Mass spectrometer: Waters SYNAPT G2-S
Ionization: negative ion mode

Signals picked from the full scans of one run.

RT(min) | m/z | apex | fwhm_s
1.05 | 524.115 | 6.6e3 | 3
1.07 | 205.036 | 3.8e4 | 4
1.07 | 125.024 | 1.1e4 | 4
1.09 | 222.992 | 1.8e5 | 3
1.09 | 260.024 | 1.3e5 | 4
1.09 | 330.084 | 9.0e3 | 5
1.11 | 317.052 | 7.6e3 | 4
1.11 | 351.121 | 6.1e3 | 5
1.11 | 282.006 | 5.8e3 | 4
1.11 | 354.084 | 5.3e3 | 5
1.13 | 269.126 | 8.8e4 | 4
1.13 | 174.077 | 1.0e4 | 5
1.13 | 117.019 | 1.0e4 | 5
1.13 | 581.175 | 8.7e3 | 5
1.13 | 319.068 | 6.5e3 | 5
1.15 | 481.072 | 1.5e4 | 5
1.15 | 250.058 | 5.4e3 | 3
1.17 | 263.023 | 8.1e4 | 4
1.17 | 303.030 | 4.8e4 | 4
1.20 | 381.014 | 1.7e4 | 4
1.20 | 192.981 | 1.6e4 | 5
1.20 | 507.137 | 5.5e3 | 3
1.22 | 173.009 | 1.5e4 | 8
1.22 | 440.085 | 9.1e3 | 4
1.24 | 265.120 | 5.8e4 | 4
1.25 | 205.036 | 9.0e3 | 12
1.25 | 244.999 | 7.1e3 | 16
1.27 | 279.996 | 4.6e5 | 5
1.27 | 200.002 | 3.7e4 | 4
1.27 | 161.045 | 3.3e4 | 5
1.27 | 188.986 | 6.1e3 | 5
1.27 | 227.068 | 5.6e3 | 5
1.29 | 424.039 | 1.3e5 | 5
1.29 | 324.073 | 4.1e4 | 5
1.29 | 218.997 | 6.3e3 | 7
1.32 | 344.041 | 1.1e4 | 4
1.32 | 258.992 | 6.2e3 | 6
1.33 | 282.085 | 8.7e3 | 3
1.35 | 328.046 | 7.0e4 | 4
1.35 | 267.074 | 2.9e4 | 4
1.35 | 275.023 | 2.5e4 | 3
1.35 | 174.077 | 9.6e3 | 4
1.37 | 188.002 | 1.8e5 | 4
1.37 | 108.045 | 5.5e3 | 4
1.39 | 204.981 | 8.0e5 | 4
1.39 | 125.024 | 6.3e4 | 4
1.40 | 319.067 | 6.8e4 | 3
1.40 | 234.992 | 3.5e4 | 4
1.40 | 252.055 | 6.8e3 | 4
1.42 | 358.079 | 1.2e4 | 4
1.44 | 215.104 | 9.8e4 | 4
1.44 | 413.110 | 1.3e4 | 4
1.44 | 173.093 | 1.1e4 | 4
1.45 | 182.046 | 4.4e4 | 5
1.45 | 138.056 | 2.1e4 | 5
1.45 | 395.030 | 1.8e4 | 5
1.45 | 263.023 | 1.3e4 | 5
1.47 | 216.088 | 7.2e3 | 7
1.47 | 174.077 | 6.5e3 | 5
1.50 | 194.049 | 4.7e4 | 5
1.52 | 463.111 | 2.6e4 | 3
1.52 | 329.088 | 1.1e4 | 3
1.53 | 230.115 | 2.7e4 | 3
1.53 | 277.003 | 2.2e4 | 5
1.53 | 187.109 | 8.7e3 | 4
1.53 | 187.007 | 8.1e3 | 6
1.53 | 280.974 | 6.7e3 | 5
1.53 | 289.057 | 6.2e3 | 4
1.53 | 296.948 | 5.8e3 | 6
1.55 | 258.992 | 2.1e5 | 5
1.55 | 204.981 | 4.5e4 | 8
1.55 | 215.002 | 7.9e3 | 6
1.55 | 142.051 | 7.6e3 | 4
1.55 | 125.024 | 5.7e3 | 7
1.57 | 268.050 | 1.4e4 | 3
1.59 | 218.997 | 7.2e4 | 4
1.60 | 252.055 | 1.3e4 | 3
1.60 | 211.038 | 1.2e4 | 3
1.60 | 246.992 | 1.2e4 | 3
1.60 | 374.079 | 1.1e4 | 6
1.60 | 338.092 | 8.1e3 | 4
1.60 | 315.073 | 7.2e3 | 4
1.60 | 220.976 | 6.6e3 | 4
1.62 | 202.072 | 6.7e4 | 3
1.62 | 325.108 | 4.6e4 | 4
1.64 | 147.066 | 1.7e4 | 4
1.64 | 151.026 | 7.9e3 | 3
1.64 | 263.023 | 6.7e3 | 5
1.65 | 218.997 | 7.6e4 | 5
1.65 | 264.055 | 1.6e4 | 4
1.65 | 131.035 | 1.5e4 | 6
1.65 | 111.008 | 8.6e3 | 16
1.65 | 270.110 | 8.5e3 | 5
1.65 | 205.035 | 8.4e3 | 5
1.65 | 191.002 | 6.4e3 | 4
1.65 | 288.120 | 5.6e3 | 6
1.65 | 253.083 | 5.3e3 | 4
1.68 | 215.104 | 9.7e4 | 4
1.68 | 173.093 | 1.3e4 | 4
1.68 | 301.094 | 5.7e3 | 4
1.70 | 381.014 | 6.3e4 | 6
1.70 | 203.002 | 5.0e4 | 3
1.70 | 227.998 | 4.0e4 | 3
1.70 | 204.981 | 1.0e4 | 6
1.70 | 125.024 | 8.0e3 | 7
1.70 | 137.024 | 7.2e3 | 5
1.70 | 191.056 | 5.9e3 | 7
1.70 | 288.019 | 5.4e3 | 3
1.72 | 331.068 | 1.6e4 | 7
1.72 | 283.142 | 9.0e3 | 5
1.72 | 173.045 | 5.3e3 | 3
1.73 | 288.055 | 1.3e4 | 3
1.73 | 142.051 | 8.4e3 | 4
1.73 | 471.165 | 7.4e3 | 4
1.73 | 303.121 | 5.8e3 | 6
1.75 | 301.057 | 6.0e5 | 6
1.75 | 380.064 | 4.9e5 | 3
1.75 | 113.024 | 3.6e4 | 4
1.75 | 477.127 | 2.7e4 | 3
1.75 | 603.123 | 2.7e4 | 3
1.75 | 175.025 | 1.9e4 | 4
1.75 | 246.992 | 1.6e4 | 4
1.75 | 204.031 | 1.1e4 | 3
1.75 | 305.082 | 9.6e3 | 4
1.75 | 249.062 | 9.2e3 | 4
1.75 | 306.066 | 8.6e3 | 4
1.75 | 167.035 | 7.1e3 | 6
1.75 | 294.065 | 5.9e3 | 4
1.75 | 230.997 | 5.4e3 | 4
1.77 | 507.138 | 2.0e5 | 3
1.77 | 263.024 | 1.8e5 | 4
1.77 | 220.976 | 3.6e4 | 3
1.77 | 229.119 | 3.5e4 | 4
1.77 | 183.030 | 1.3e4 | 4
1.77 | 188.093 | 1.3e4 | 9
1.79 | 274.003 | 8.1e4 | 3
1.79 | 315.073 | 7.7e4 | 6
1.79 | 248.006 | 4.7e4 | 3
1.79 | 259.130 | 2.3e4 | 5
1.79 | 401.110 | 2.1e4 | 3
1.79 | 290.035 | 8.1e3 | 3
1.79 | 413.110 | 6.0e3 | 4
1.80 | 365.020 | 1.2e5 | 3
1.80 | 295.131 | 9.5e4 | 3
1.80 | 206.997 | 5.2e4 | 3
1.80 | 144.067 | 2.3e4 | 4
1.80 | 287.125 | 1.8e4 | 5
1.80 | 188.986 | 1.7e4 | 4
1.80 | 220.065 | 1.6e4 | 3
1.80 | 161.045 | 1.5e4 | 4
1.80 | 268.029 | 7.8e3 | 4
1.80 | 271.130 | 7.5e3 | 4
1.80 | 277.039 | 6.9e3 | 4
1.80 | 449.095 | 6.5e3 | 4
1.80 | 509.103 | 6.3e3 | 3
1.80 | 285.062 | 6.2e3 | 4
1.80 | 329.087 | 5.4e3 | 4
1.82 | 357.084 | 1.7e5 | 4
1.82 | 216.981 | 1.2e5 | 4
1.82 | 239.998 | 7.5e4 | 4
1.82 | 263.078 | 4.6e4 | 4
1.82 | 324.095 | 3.9e4 | 4
1.82 | 214.072 | 2.4e4 | 5
1.82 | 137.024 | 1.9e4 | 4
1.82 | 179.036 | 5.6e3 | 6
1.84 | 232.976 | 1.3e5 | 5
1.84 | 153.019 | 2.6e4 | 6
1.84 | 242.013 | 2.2e4 | 4
1.84 | 249.008 | 1.5e4 | 9
1.84 | 277.003 | 1.4e4 | 5
1.84 | 218.997 | 1.4e4 | 5
1.84 | 200.003 | 1.3e4 | 6
1.84 | 265.086 | 8.2e3 | 5
1.84 | 227.997 | 7.5e3 | 5
1.84 | 279.109 | 5.7e3 | 8
1.84 | 197.046 | 5.4e3 | 6
1.87 | 246.992 | 7.1e5 | 4
1.87 | 233.013 | 9.4e4 | 5
1.87 | 167.035 | 7.6e4 | 4
1.87 | 203.002 | 3.3e4 | 4
1.87 | 208.065 | 1.8e4 | 4
1.87 | 123.045 | 1.7e4 | 5
1.87 | 152.011 | 1.6e4 | 6
1.87 | 303.073 | 1.3e4 | 6
1.87 | 305.034 | 1.1e4 | 5
1.87 | 153.056 | 6.8e3 | 5
1.88 | 261.008 | 9.6e5 | 5
1.88 | 217.018 | 6.4e5 | 3
1.88 | 137.061 | 3.7e4 | 6
1.88 | 395.030 | 6.8e3 | 5
1.88 | 214.966 | 5.8e3 | 4
1.90 | 230.997 | 3.5e6 | 4
1.90 | 151.040 | 2.5e5 | 4
1.90 | 308.081 | 6.1e4 | 4
1.90 | 160.040 | 4.7e4 | 4
1.90 | 204.030 | 3.2e4 | 4
1.90 | 187.007 | 1.5e4 | 4
1.90 | 107.050 | 1.1e4 | 4
1.90 | 484.985 | 6.9e3 | 3
1.90 | 447.025 | 6.6e3 | 3
